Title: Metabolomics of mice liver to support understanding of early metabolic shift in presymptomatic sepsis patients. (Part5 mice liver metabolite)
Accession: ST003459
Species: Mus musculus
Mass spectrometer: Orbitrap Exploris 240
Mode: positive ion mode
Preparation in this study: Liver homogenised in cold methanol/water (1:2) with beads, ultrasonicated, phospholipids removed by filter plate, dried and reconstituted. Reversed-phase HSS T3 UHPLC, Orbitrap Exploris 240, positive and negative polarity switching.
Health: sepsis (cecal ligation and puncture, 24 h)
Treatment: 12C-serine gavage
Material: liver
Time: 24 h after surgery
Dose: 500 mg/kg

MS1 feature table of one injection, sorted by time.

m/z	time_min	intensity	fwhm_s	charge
161.092	1.64	1.3e6	3	1
144.065	1.64	1.0e6	4	1
116.107	1.64	1.3e5	4	-
175.108	1.65	3.5e5	4	-
217.118	1.66	2.4e5	3	-
288.228	1.68	1.6e5	4	-
117.959	1.70	1.3e6	5	-
89.964	1.70	6.2e5	15	-
74.096	1.71	1.4e6	2	1
263.889	1.71	1.7e5	12	-
95.060	1.73	2.8e5	4	-
189.123	1.73	2.6e5	3	-
248.113	1.73	2.5e5	4	-
117.959	1.74	1.3e6	4	-
190.144	1.74	2.5e5	5	1
69.045	1.75	4.6e5	17	-
127.073	1.75	1.8e5	3	-
204.147	1.76	1.4e5	3	-
302.067	1.76	1.4e5	3	-
187.108	1.77	8.3e5	4	1
281.107	1.77	1.7e5	3	-
171.076	1.77	1.3e5	4	-
80.049	1.79	1.3e6	6	-
232.129	1.79	4.1e5	3	1
317.193	1.79	1.9e5	3	-
117.959	1.80	1.4e6	13	-
72.080	1.80	4.0e5	3	-
360.224	1.80	1.7e5	4	-
173.092	1.80	1.3e5	4	-
278.117	1.81	2.6e5	3	-
253.130	1.82	3.1e5	3	-
73.969	1.82	2.8e5	13	-
324.060	1.82	2.1e5	3	-
160.133	1.83	7.8e5	3	1
119.090	1.83	7.4e5	3	1
218.011	1.83	5.4e5	3	1
363.151	1.83	4.5e5	3	1
405.156	1.83	3.6e5	3	-
289.085	1.83	2.5e5	3	-
278.153	1.84	1.3e6	3	1
389.104	1.84	2.2e5	3	-
176.164	1.84	2.0e5	3	-
177.087	1.86	7.3e5	3	-
212.103	1.86	2.6e5	3	-
104.070	1.86	1.4e5	2	-
418.157	1.87	1.4e6	5	1
287.117	1.87	1.9e5	3	-
101.060	1.87	1.4e5	6	-
222.112	1.88	1.1e6	6	1
144.048	1.88	7.4e5	3	-
260.172	1.88	4.6e5	3	-
74.096	1.88	3.1e5	20	-
289.187	1.88	2.0e5	2	-
305.182	1.88	1.8e5	3	-
163.060	1.88	1.6e5	3	-
347.204	1.88	1.4e5	3	-
256.275	1.89	6.7e5	3	1
140.143	1.89	3.2e5	2	-
245.113	1.89	2.0e5	3	-
244.111	1.89	1.9e5	3	-
282.290	1.89	1.8e5	2	-
395.411	1.89	1.4e5	2	-
205.118	1.90	1.2e6	3	1
246.156	1.90	1.2e6	2	1
167.091	1.90	3.2e5	18	1
383.105	1.90	3.1e5	3	-
180.069	1.90	1.9e5	3	1
245.161	1.90	1.3e5	3	-
69.045	1.91	3.4e5	3	-
134.081	1.91	2.6e5	3	-
185.128	1.91	1.4e5	9	2
131.118	1.91	1.4e5	15	-
84.044	1.94	8.7e5	4	1
176.103	1.94	8.3e5	3	1
173.092	1.95	2.3e5	4	-
76.039	1.95	2.1e5	3	-
289.187	1.95	1.3e5	3	-
145.050	1.96	5.7e5	5	1
180.087	1.96	5.2e5	4	-
132.958	1.96	2.7e5	37	-
411.147	1.96	2.7e5	2	-
85.028	1.96	2.6e5	4	-
163.060	1.96	2.4e5	5	-
246.181	1.96	1.6e5	3	-
104.107	1.96	1.3e5	23	-
276.167	1.97	1.8e5	3	-
333.213	1.97	1.2e5	3	-
233.042	1.97	1.2e5	4	-
272.172	2.00	1.5e5	4	-
118.086	2.01	8.6e5	6	-
84.081	2.01	1.6e5	4	-
150.969	2.01	1.4e5	50	-
205.101	2.01	1.4e5	3	-
212.103	2.02	4.4e5	3	1
259.092	2.02	1.8e5	3	-
69.045	2.05	3.3e5	8	-
419.161	2.06	2.2e5	17	1
189.087	2.07	1.5e6	4	1
162.076	2.07	1.4e6	4	1
144.065	2.07	8.5e5	4	1
172.060	2.07	7.8e5	4	1
130.050	2.07	5.8e5	4	1
211.069	2.07	4.4e5	4	1
171.076	2.07	1.5e5	4	-
102.055	2.07	1.5e5	5	-
232.165	2.09	9.1e5	4	1
190.964	2.10	5.4e5	4	-
189.073	2.10	2.2e5	18	1
233.149	2.10	1.7e5	4	-
308.899	2.10	1.6e5	5	1
162.969	2.10	1.3e5	4	-
233.113	2.11	8.3e5	4	1
89.964	2.12	5.7e5	15	-
361.219	2.12	1.6e5	4	-
264.101	2.14	1.8e5	4	-
117.959	2.16	1.3e6	12	-
246.145	2.16	1.3e6	4	1
101.060	2.16	7.4e5	4	1
176.984	2.16	1.7e5	4	-
230.113	2.17	1.6e5	4	1
189.123	2.19	4.5e5	4	1
219.134	2.21	1.2e6	5	1
246.156	2.24	1.6e5	5	-
141.959	2.24	1.3e5	7	-
457.169	2.26	2.4e5	5	1
158.118	2.29	4.6e5	4	1
117.959	2.31	1.4e6	8	-
104.053	2.34	1.4e6	4	1
249.983	2.34	2.3e5	4	-
132.102	2.39	1.3e5	6	-
69.045	2.40	4.0e5	24	-
89.964	2.41	6.8e5	19	-
274.187	2.41	5.2e5	5	1
237.090	2.41	1.7e5	5	-
117.959	2.44	1.5e6	8	-
73.969	2.44	3.4e5	19	-
260.160	2.44	3.2e5	4	1
84.044	2.44	2.3e5	4	-
74.096	2.44	2.1e5	19	-
118.086	2.45	9.3e5	23	-
85.028	2.45	3.1e5	2	-
145.049	2.46	5.2e5	4	1
73.969	2.48	3.4e5	8	-
141.066	2.48	3.3e5	4	1
205.121	2.48	1.5e5	4	-
161.092	2.49	6.7e5	4	1
260.197	2.49	4.3e5	4	1
308.091	2.49	3.3e5	4	1
90.055	2.49	1.6e5	4	-
113.034	2.51	1.8e5	4	-
276.101	2.53	2.3e5	4	1
276.167	2.56	2.1e5	4	1
74.096	2.56	2.0e5	92	-
89.964	2.57	6.7e5	9	-
191.103	2.60	1.9e5	4	1
218.114	2.61	4.1e5	5	1
200.103	2.61	3.9e5	4	1
201.087	2.61	3.2e5	4	1
73.969	2.62	2.3e5	4	-
84.044	2.63	1.1e6	5	1
114.055	2.66	9.2e5	3	1
269.161	2.66	2.0e5	4	-
306.160	2.67	3.5e5	5	1
86.096	2.67	1.4e5	7	-
260.197	2.72	1.0e6	5	1
89.964	2.78	7.6e5	16	-
269.161	2.78	4.1e5	4	1
118.086	2.80	9.0e5	54	-
146.092	2.83	6.1e5	4	1
187.058	2.86	8.7e5	5	1
133.050	2.86	7.7e5	4	1
248.124	2.86	6.0e5	5	1
150.076	2.86	6.0e5	5	1
115.039	2.86	2.3e5	4	1
85.028	2.86	1.8e5	5	-
73.028	2.86	1.3e5	5	-
73.969	2.87	2.5e5	72	-
265.085	2.97	1.3e5	5	1
84.044	3.02	2.1e5	88	-
247.129	3.05	1.1e6	5	1
189.123	3.08	1.3e6	5	1
72.081	3.10	2.1e5	6	-
212.113	3.17	4.5e5	5	1
163.060	3.17	3.1e5	5	1
217.068	3.17	2.1e5	5	1
80.049	3.21	5.0e5	62	-
117.959	3.26	1.5e6	4	-
306.160	3.27	2.0e5	5	1
191.103	3.30	3.0e5	5	1
244.093	3.35	9.6e5	5	1
139.050	3.35	9.5e5	4	1
278.117	3.35	2.5e5	4	1
251.106	3.37	4.4e5	5	1
286.122	3.39	2.2e5	6	1
117.959	3.45	1.5e6	13	-
89.964	3.45	7.5e5	38	-
246.145	3.50	2.2e5	5	1
201.087	3.52	1.8e5	5	1
175.108	3.55	3.3e5	5	1
107.070	3.57	2.6e5	6	1
89.060	3.57	1.6e5	7	-
118.086	3.59	8.5e5	17	-
190.071	3.62	3.6e5	5	1
130.050	3.62	3.0e5	5	1
172.060	3.62	2.0e5	5	1
135.969	3.69	4.3e5	102	-
136.062	3.69	2.6e5	5	1
264.873	3.73	2.9e5	121	1
263.889	3.73	2.5e5	111	-
119.959	3.73	1.3e5	81	-
89.964	3.74	7.6e5	17	-
177.956	3.74	1.6e5	117	-
246.145	3.78	5.8e5	5	1
73.969	3.83	2.9e5	3	-
232.027	3.84	2.2e5	5	1
69.070	3.84	1.5e5	5	-
116.107	3.85	6.4e5	6	1
118.086	3.89	8.7e5	7	-
117.959	3.91	1.5e6	10	-
218.139	3.91	7.4e5	6	1
89.964	3.91	7.3e5	7	-
176.972	3.96	2.2e5	175	-
118.086	3.97	9.7e5	5	-
73.969	3.99	2.4e5	9	-
242.089	4.02	3.9e5	5	1
141.158	4.03	1.4e6	5	-
189.123	4.03	4.4e5	4	1
95.153	4.05	7.3e5	5	1
191.103	4.05	1.5e5	4	-
140.152	4.06	1.5e5	5	-
150.055	4.08	7.0e5	4	1
260.172	4.08	6.3e5	6	1
80.049	4.11	4.9e5	3	-
118.086	4.12	1.1e6	16	-
150.055	4.12	8.1e5	4	1
168.065	4.12	7.8e5	7	1
89.964	4.12	6.3e5	4	-
132.102	4.12	4.6e5	2	-
117.959	4.13	1.4e6	5	-
69.045	4.13	4.8e5	134	-
162.956	4.13	2.2e5	120	-
201.087	4.14	3.7e5	6	1
218.114	4.16	1.8e5	6	1
384.188	4.18	1.7e5	6	1
232.027	4.19	8.0e5	6	1
87.100	4.19	6.7e5	5	-
447.203	4.19	4.3e5	4	-
317.116	4.19	2.8e5	4	1
448.209	4.19	2.2e5	4	1
578.297	4.19	1.9e5	3	1
345.225	4.19	1.8e5	4	1
763.311	4.19	1.8e5	3	1
363.121	4.19	1.6e5	4	1
502.130	4.19	1.4e5	3	2
362.113	4.19	1.3e5	5	-
317.182	4.20	2.2e5	5	1
221.095	4.21	3.0e5	4	1
237.090	4.23	1.6e5	4	-
367.144	4.24	3.1e5	3	-
143.081	4.24	2.5e5	3	-
74.096	4.25	3.9e5	32	1
118.966	4.25	1.7e5	37	-
219.134	4.26	1.2e6	4	1
268.141	4.26	2.1e5	4	-
119.959	4.26	1.6e5	132	-
295.066	4.28	1.4e6	3	1
138.043	4.28	6.5e5	5	1
90.055	4.28	4.9e5	3	-
175.002	4.28	4.7e5	3	-
132.065	4.28	2.9e5	4	-
236.971	4.28	2.4e5	3	-
117.959	4.30	1.3e6	15	1
522.328	4.30	1.2e5	3	-
288.203	4.31	1.5e6	3	1
335.006	4.31	5.5e5	6	-
232.129	4.31	5.2e5	3	1
337.004	4.31	2.5e5	6	-
148.977	4.31	1.9e5	59	-
259.171	4.32	1.3e5	2	-
118.086	4.33	1.0e6	16	-
89.964	4.34	4.1e5	3	-
215.994	4.34	1.6e5	5	-
181.026	4.34	1.4e5	3	-
152.107	4.38	4.6e5	7	1
146.118	4.38	4.3e5	9	1
89.964	4.38	4.1e5	10	-
139.050	4.38	2.2e5	3	-
262.129	4.39	7.8e5	3	-
167.091	4.39	6.2e5	9	1
226.082	4.39	4.4e5	3	-
202.071	4.39	2.8e5	3	-
184.060	4.39	1.5e5	3	-
112.051	4.40	1.1e6	3	-
403.230	4.40	4.6e5	3	-
246.145	4.40	3.9e5	3	-
264.101	4.40	1.8e5	3	-
201.123	4.40	1.3e5	3	-
229.118	4.40	1.3e5	3	-
228.134	4.40	1.3e5	3	-
189.073	4.41	6.6e5	8	1
395.233	4.41	4.5e5	2	-
147.044	4.41	3.6e5	3	-
282.006	4.41	2.9e5	3	-
269.113	4.41	2.8e5	3	-
119.049	4.41	2.1e5	3	-
204.063	4.41	2.0e5	3	-
318.120	4.41	1.6e5	3	-
472.749	4.42	5.2e5	3	2
289.151	4.42	2.3e5	2	-
205.118	4.43	3.2e5	3	1
187.108	4.43	2.2e5	3	-
207.080	4.45	3.9e5	4	-
158.154	4.46	1.2e6	4	1
104.053	4.46	3.3e5	2	-
258.181	4.46	2.5e5	3	-
233.113	4.46	2.0e5	4	-
269.161	4.47	7.0e5	3	1
345.225	4.47	3.9e5	3	1
290.182	4.47	3.3e5	2	-
202.119	4.47	2.0e5	4	-
244.129	4.47	2.0e5	2	-
508.796	4.47	1.6e5	3	-
258.108	4.48	1.4e6	3	-
204.087	4.48	1.4e6	3	-
236.113	4.48	9.4e5	3	-
186.076	4.48	5.9e5	3	-
89.964	4.48	3.6e5	17	-
258.095	4.48	2.7e5	3	-
126.055	4.48	1.8e5	3	-
144.066	4.48	1.5e5	6	-
74.060	4.49	3.1e5	9	-
260.197	4.50	7.4e5	3	1
186.124	4.50	5.9e5	3	-
227.103	4.50	4.9e5	3	1
371.240	4.50	3.8e5	3	-
318.177	4.50	3.5e5	3	-
217.118	4.50	3.1e5	3	-
130.050	4.50	3.0e5	3	-
484.117	4.50	2.6e5	2	-
666.071	4.50	2.3e5	3	-
635.142	4.50	2.1e5	3	-
245.113	4.50	1.5e5	3	-
667.079	4.52	1.0e6	3	1
308.081	4.52	9.2e5	3	2
249.108	4.52	5.3e5	2	-
195.459	4.52	3.5e5	3	-
223.613	4.52	2.8e5	3	-
116.071	4.52	2.6e5	20	-
331.234	4.52	2.4e5	3	-
720.998	4.52	1.3e5	3	-
282.120	4.53	7.6e5	3	-
84.044	4.53	2.1e5	123	-
289.151	4.53	1.5e5	3	-
331.209	4.53	1.4e5	3	-
214.634	4.54	3.1e5	3	-
523.299	4.55	1.2e6	3	1
117.959	4.55	1.1e6	8	-
381.159	4.55	2.5e5	2	-
289.113	4.55	2.3e5	3	-
431.261	4.55	1.9e5	3	-
288.609	4.55	1.9e5	3	-
187.108	4.56	7.0e5	3	-
208.653	4.56	4.0e5	3	2
416.298	4.56	3.4e5	3	-
175.023	4.56	3.2e5	3	-
276.101	4.56	2.4e5	4	-
200.139	4.56	2.3e5	3	-
252.965	4.56	1.7e5	3	-
484.215	4.56	1.5e5	3	-
117.055	4.56	1.3e5	6	-
322.107	4.56	1.3e5	3	-
397.219	4.57	1.5e6	3	1
317.218	4.57	9.6e5	3	1
310.140	4.60	1.3e6	3	1
104.071	4.60	8.2e5	3	-
344.147	4.60	8.1e5	3	-
229.118	4.60	4.5e5	3	-
262.140	4.60	4.0e5	3	-
297.108	4.60	2.0e5	3	-
381.230	4.60	1.8e5	3	-
197.090	4.60	1.4e5	3	-
283.129	4.61	8.0e5	3	-
306.155	4.61	6.1e5	3	-
283.033	4.61	5.2e5	3	-
86.096	4.61	5.1e5	3	-
345.002	4.61	4.9e5	3	1
133.050	4.61	3.7e5	2	-
468.220	4.61	3.5e5	3	1
444.926	4.61	1.9e5	3	-
392.916	4.61	1.9e5	3	3
215.139	4.61	1.6e5	3	-
221.095	4.62	1.5e6	3	1
150.058	4.62	2.4e5	2	1
350.181	4.63	8.0e5	3	1
90.055	4.63	4.9e5	3	-
219.097	4.63	2.5e5	3	-
130.050	4.63	2.1e5	3	-
241.080	4.63	1.8e5	3	-
277.103	4.63	1.4e5	3	-
80.049	4.64	1.0e6	6	-
